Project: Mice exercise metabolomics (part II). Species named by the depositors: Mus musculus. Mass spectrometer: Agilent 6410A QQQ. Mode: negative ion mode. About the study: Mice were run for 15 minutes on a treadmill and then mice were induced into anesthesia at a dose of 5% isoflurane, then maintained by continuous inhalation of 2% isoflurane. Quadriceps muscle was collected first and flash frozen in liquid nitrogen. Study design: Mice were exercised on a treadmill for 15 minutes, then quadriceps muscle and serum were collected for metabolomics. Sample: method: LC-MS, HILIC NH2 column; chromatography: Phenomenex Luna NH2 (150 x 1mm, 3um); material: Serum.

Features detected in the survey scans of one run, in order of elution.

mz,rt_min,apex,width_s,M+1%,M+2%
486.305,3.80,2.5e3,44,-,-
945.520,3.80,1.5e3,12,50,-
365.144,3.80,1.5e3,7,-,-
285.269,3.81,4.2e3,13,-,-
492.102,3.83,3.3e3,5,-,-
395.292,3.83,2.8e3,10,-,-
306.252,3.83,2.7e3,11,-,-
411.185,3.83,2.5e3,9,37,-
1073.570,3.83,1.8e3,6,68,-
767.406,3.83,1.6e3,5,-,-
506.090,3.85,4.2e3,5,-,-
345.242,3.85,3.3e3,15,-,-
270.252,3.85,2.9e3,9,-,-
555.123,3.85,2.4e3,10,35,-
450.087,3.85,2.3e3,6,-,-
311.295,3.85,1.8e3,6,-,-
583.307,3.85,1.8e3,7,-,-
342.265,3.85,1.5e3,8,-,-
849.528,3.85,1.5e3,14,-,-
191.008,3.85,1.3e3,8,-,-
308.268,3.85,1.3e3,10,-,-
450.091,3.86,1.9e3,9,-,-
193.053,3.86,1.6e3,7,-,-
107.040,3.86,1.4e3,7,-,-
323.191,3.88,5.3e3,7,20,-
195.139,3.88,3.4e3,8,-,-
247.170,3.88,3.3e3,10,23,-
443.209,3.88,1.3e3,9,-,-
509.290,3.90,5.7e3,10,-,-
128.072,3.90,2.4e3,29,-,-
287.024,3.91,4.7e3,9,-,-
242.997,3.91,4.3e3,7,-,-
85.030,3.91,3.1e3,31,-,-
223.007,3.91,2.4e3,9,-,-
195.811,3.91,1.4e3,25,-,-
165.092,3.93,4.7e3,7,-,-
131.034,3.93,2.3e3,35,-,-
249.028,3.93,1.3e3,13,-,-
181.070,3.95,5.2e3,27,-,-
483.285,3.95,3.4e3,8,-,-
